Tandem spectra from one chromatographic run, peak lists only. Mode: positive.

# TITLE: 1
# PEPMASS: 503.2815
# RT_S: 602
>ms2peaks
109.102 (4)
168.036 (5)
269.142 (5)
331.791 (5)
349.277 (6)
353.251 (9)
399.240 (7)
457.270 (6)
501.362 (6)
503.283 (100)

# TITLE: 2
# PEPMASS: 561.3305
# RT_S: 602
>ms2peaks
178.160 (5)
247.169 (6)
282.271 (6)
310.307 (13)
347.146 (6)
350.224 (6)
478.325 (6)
559.379 (100)
559.515 (28)
559.581 (6)

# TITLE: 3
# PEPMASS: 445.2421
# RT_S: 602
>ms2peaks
93.068 (10)
275.113 (13)
329.205 (11)
341.208 (14)
393.021 (12)
399.239 (18)
405.010 (10)
443.261 (10)
443.304 (40)
445.237 (100)

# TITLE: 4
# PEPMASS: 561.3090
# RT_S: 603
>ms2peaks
190.968 (6)
282.276 (6)
320.095 (6)
427.251 (6)
457.289 (7)
515.315 (8)
558.400 (7)
558.458 (8)
559.380 (100)
559.515 (38)

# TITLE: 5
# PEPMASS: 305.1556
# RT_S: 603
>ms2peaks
138.912 (10)
168.036 (10)
279.240 (7)
303.106 (7)
303.139 (12)
305.158 (100)

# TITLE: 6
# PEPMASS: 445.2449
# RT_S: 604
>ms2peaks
141.168 (4)
179.105 (4)
268.837 (3)
371.220 (4)
387.232 (3)
399.239 (9)
406.979 (3)
443.301 (9)
443.335 (21)
445.244 (100)

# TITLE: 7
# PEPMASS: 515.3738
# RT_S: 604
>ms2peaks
87.045 (40)
140.976 (49)
167.182 (43)
174.916 (51)
276.960 (69)
279.795 (52)
296.124 (45)
353.221 (42)
512.512 (77)
513.365 (100)

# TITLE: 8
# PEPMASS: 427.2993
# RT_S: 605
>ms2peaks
80.948 (90)
117.088 (63)
120.990 (83)
132.031 (100)
165.088 (73)
190.055 (90)
229.034 (73)
291.115 (63)
380.309 (63)
425.210 (67)

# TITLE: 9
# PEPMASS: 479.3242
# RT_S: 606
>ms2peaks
98.987 (14)
124.938 (10)
179.932 (10)
199.113 (7)
267.171 (8)
311.132 (8)
392.233 (7)
477.318 (7)
477.424 (7)
479.320 (100)

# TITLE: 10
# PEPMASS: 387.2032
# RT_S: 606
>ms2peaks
145.071 (5)
147.100 (4)
218.919 (4)
283.158 (5)
331.161 (5)
341.198 (15)
346.987 (5)
385.258 (23)
385.300 (7)
387.199 (100)

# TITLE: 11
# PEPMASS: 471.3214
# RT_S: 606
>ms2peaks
135.000 (57)
287.156 (52)
325.212 (67)
349.221 (62)
387.994 (81)
403.198 (76)
426.336 (57)
427.273 (100)
468.425 (81)
468.773 (64)

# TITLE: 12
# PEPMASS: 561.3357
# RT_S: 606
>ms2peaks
190.119 (7)
282.284 (7)
310.311 (11)
370.426 (9)
391.889 (7)
515.321 (7)
516.317 (15)
559.381 (100)
559.458 (7)
559.519 (37)

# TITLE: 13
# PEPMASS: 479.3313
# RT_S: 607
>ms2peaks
98.981 (8)
161.100 (6)
242.280 (6)
272.984 (8)
311.136 (10)
403.871 (6)
435.364 (7)
440.684 (6)
443.270 (6)
479.326 (100)

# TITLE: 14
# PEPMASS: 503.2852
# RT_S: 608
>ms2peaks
90.979 (5)
158.971 (5)
337.083 (7)
400.264 (7)
437.188 (6)
457.275 (14)
500.997 (5)
501.297 (12)
501.345 (19)
503.280 (100)

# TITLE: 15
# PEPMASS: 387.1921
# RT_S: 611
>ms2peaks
90.977 (18)
93.071 (15)
177.218 (18)
223.061 (14)
246.115 (14)
283.157 (14)
341.196 (91)
355.149 (18)
371.237 (18)
385.255 (100)

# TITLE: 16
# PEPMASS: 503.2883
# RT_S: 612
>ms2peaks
175.002 (3)
283.162 (3)
335.027 (3)
341.198 (3)
400.228 (4)
431.191 (4)
444.341 (3)
457.276 (12)
501.333 (6)
503.283 (100)

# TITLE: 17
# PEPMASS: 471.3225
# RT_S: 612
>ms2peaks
80.948 (5)
133.090 (6)
194.945 (8)
423.298 (7)
468.546 (5)
468.986 (4)
469.326 (11)
469.387 (4)
471.329 (100)

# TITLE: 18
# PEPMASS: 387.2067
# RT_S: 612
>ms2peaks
87.044 (33)
132.988 (30)
133.091 (34)
167.033 (31)
300.151 (34)
341.186 (55)
341.216 (39)
380.144 (41)
385.259 (100)
385.298 (75)

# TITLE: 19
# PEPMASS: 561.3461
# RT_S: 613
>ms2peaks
124.087 (9)
253.116 (11)
335.186 (9)
457.267 (7)
515.310 (9)
532.986 (7)
557.429 (9)
558.461 (9)
559.383 (100)
559.525 (26)

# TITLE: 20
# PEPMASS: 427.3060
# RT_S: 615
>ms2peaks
90.977 (100)
147.114 (86)
184.891 (83)
200.048 (97)
259.082 (79)
339.975 (69)
365.193 (90)
387.284 (72)
424.305 (79)
425.238 (83)

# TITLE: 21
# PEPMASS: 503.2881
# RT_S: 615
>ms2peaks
293.213 (3)
399.238 (7)
437.201 (13)
457.292 (5)
460.987 (4)
463.002 (3)
501.344 (11)
501.461 (3)
501.515 (3)
503.285 (100)

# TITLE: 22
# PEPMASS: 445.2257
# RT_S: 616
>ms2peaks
158.019 (10)
172.982 (14)
297.198 (15)
362.984 (10)
399.223 (32)
399.250 (18)
400.244 (20)
422.961 (14)
442.971 (9)
443.296 (100)

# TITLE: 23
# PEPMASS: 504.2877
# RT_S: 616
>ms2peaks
133.106 (20)
399.237 (54)
415.231 (17)
420.971 (20)
457.279 (26)
458.271 (22)
459.291 (43)
501.376 (18)
502.346 (42)
504.287 (100)

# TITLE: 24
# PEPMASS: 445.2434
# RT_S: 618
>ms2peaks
199.083 (11)
256.149 (7)
301.829 (8)
336.984 (7)
399.236 (12)
399.296 (12)
400.236 (14)
443.296 (28)
443.340 (32)
445.242 (100)

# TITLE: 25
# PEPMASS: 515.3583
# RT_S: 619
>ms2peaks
77.005 (6)
184.890 (6)
216.921 (5)
286.168 (6)
487.334 (7)
512.402 (6)
512.511 (10)
513.350 (8)
513.507 (6)
515.357 (100)

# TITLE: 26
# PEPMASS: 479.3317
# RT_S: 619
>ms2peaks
98.986 (100)
109.108 (49)
132.991 (68)
186.993 (53)
204.005 (51)
284.962 (75)
298.166 (49)
311.149 (62)
323.972 (60)
476.441 (53)

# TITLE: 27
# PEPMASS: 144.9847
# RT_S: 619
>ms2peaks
121.966 (100)
131.962 (14)
144.983 (18)

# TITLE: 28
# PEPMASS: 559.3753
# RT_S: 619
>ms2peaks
87.045 (14)
88.052 (12)
191.181 (6)
218.115 (6)
293.215 (5)
425.663 (6)
515.315 (27)
550.369 (6)
557.447 (7)
559.381 (100)

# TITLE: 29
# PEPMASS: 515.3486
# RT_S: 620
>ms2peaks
138.065 (4)
183.948 (4)
200.868 (4)
233.017 (4)
311.285 (4)
474.987 (5)
513.346 (8)
513.380 (5)
513.448 (4)
515.353 (100)

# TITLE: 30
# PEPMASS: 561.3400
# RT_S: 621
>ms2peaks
145.087 (8)
189.143 (8)
199.032 (9)
298.174 (7)
335.230 (7)
469.313 (8)
515.319 (28)
558.498 (8)
559.388 (100)
559.522 (35)

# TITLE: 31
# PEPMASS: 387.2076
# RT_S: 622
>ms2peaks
177.121 (15)
182.972 (21)
283.147 (10)
340.957 (8)
341.195 (91)
364.271 (15)
371.231 (11)
376.893 (11)
385.179 (12)
385.253 (100)

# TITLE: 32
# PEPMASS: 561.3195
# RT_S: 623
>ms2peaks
228.933 (5)
424.202 (5)
459.273 (5)
480.326 (4)
484.035 (5)
515.320 (13)
516.322 (4)
558.415 (6)
559.376 (100)
559.518 (32)

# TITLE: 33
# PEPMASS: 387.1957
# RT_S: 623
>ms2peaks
132.990 (3)
209.081 (3)
283.120 (3)
283.147 (5)
340.212 (4)
341.193 (15)
342.210 (4)
384.949 (5)
385.261 (28)
387.201 (100)

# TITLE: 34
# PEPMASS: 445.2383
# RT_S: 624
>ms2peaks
90.980 (6)
183.062 (5)
371.235 (6)
399.233 (13)
400.239 (6)
411.222 (5)
443.257 (8)
443.291 (24)
443.330 (15)
445.242 (100)

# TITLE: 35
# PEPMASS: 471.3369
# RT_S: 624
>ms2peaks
169.081 (3)
177.121 (5)
283.181 (4)
284.187 (6)
308.906 (5)
425.291 (4)
468.335 (5)
468.368 (7)
469.000 (6)
471.330 (100)

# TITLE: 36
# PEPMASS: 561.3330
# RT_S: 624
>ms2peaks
180.110 (6)
283.283 (6)
310.315 (12)
358.955 (7)
515.320 (19)
539.399 (7)
558.451 (7)
559.143 (9)
559.381 (100)
559.519 (74)

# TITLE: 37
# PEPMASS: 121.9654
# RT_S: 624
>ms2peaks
121.966 (100)

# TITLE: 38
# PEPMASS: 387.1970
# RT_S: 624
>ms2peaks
82.946 (7)
89.060 (4)
158.084 (5)
167.070 (6)
218.116 (5)
339.352 (5)
341.195 (15)
385.189 (4)
385.259 (40)
387.199 (100)

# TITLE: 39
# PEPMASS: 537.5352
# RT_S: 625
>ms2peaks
145.097 (8)
177.116 (8)
243.160 (9)
265.127 (9)
281.300 (11)
282.281 (100)
283.282 (26)
299.265 (9)
299.304 (27)
537.541 (63)

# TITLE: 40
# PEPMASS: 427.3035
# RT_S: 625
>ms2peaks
105.071 (9)
193.084 (6)
198.018 (11)
234.161 (5)
340.086 (7)
358.946 (5)
386.980 (7)
425.042 (10)
425.207 (8)
427.305 (100)

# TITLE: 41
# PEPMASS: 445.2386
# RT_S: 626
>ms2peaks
128.956 (5)
343.195 (8)
353.676 (7)
389.704 (7)
399.235 (16)
423.001 (7)
442.448 (5)
443.299 (21)
443.324 (18)
445.243 (100)

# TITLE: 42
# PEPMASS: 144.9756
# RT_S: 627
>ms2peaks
121.966 (100)
131.963 (11)

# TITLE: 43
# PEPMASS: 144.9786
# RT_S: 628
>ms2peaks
121.967 (100)
131.962 (12)

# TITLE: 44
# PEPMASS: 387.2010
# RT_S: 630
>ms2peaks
147.003 (5)
202.919 (4)
304.985 (5)
319.222 (4)
322.987 (4)
341.193 (6)
385.045 (5)
385.256 (19)
385.292 (6)
387.200 (100)

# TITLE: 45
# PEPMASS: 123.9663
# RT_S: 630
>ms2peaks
122.969 (3)
123.091 (5)
123.964 (32)
124.045 (4)
124.087 (100)

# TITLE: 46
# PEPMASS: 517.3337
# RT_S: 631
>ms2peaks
98.980 (5)
314.986 (5)
378.896 (4)
379.138 (6)
399.238 (4)
515.358 (100)
517.337 (13)

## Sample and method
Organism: Homo sapiens
Mass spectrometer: maXis impact HD
Preparation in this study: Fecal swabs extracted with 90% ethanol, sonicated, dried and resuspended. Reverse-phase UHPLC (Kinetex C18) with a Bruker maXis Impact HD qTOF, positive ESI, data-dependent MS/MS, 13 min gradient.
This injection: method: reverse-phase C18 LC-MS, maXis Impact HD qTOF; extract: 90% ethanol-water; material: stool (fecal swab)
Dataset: American Gut Phase 1 - Metabolomics
Accession: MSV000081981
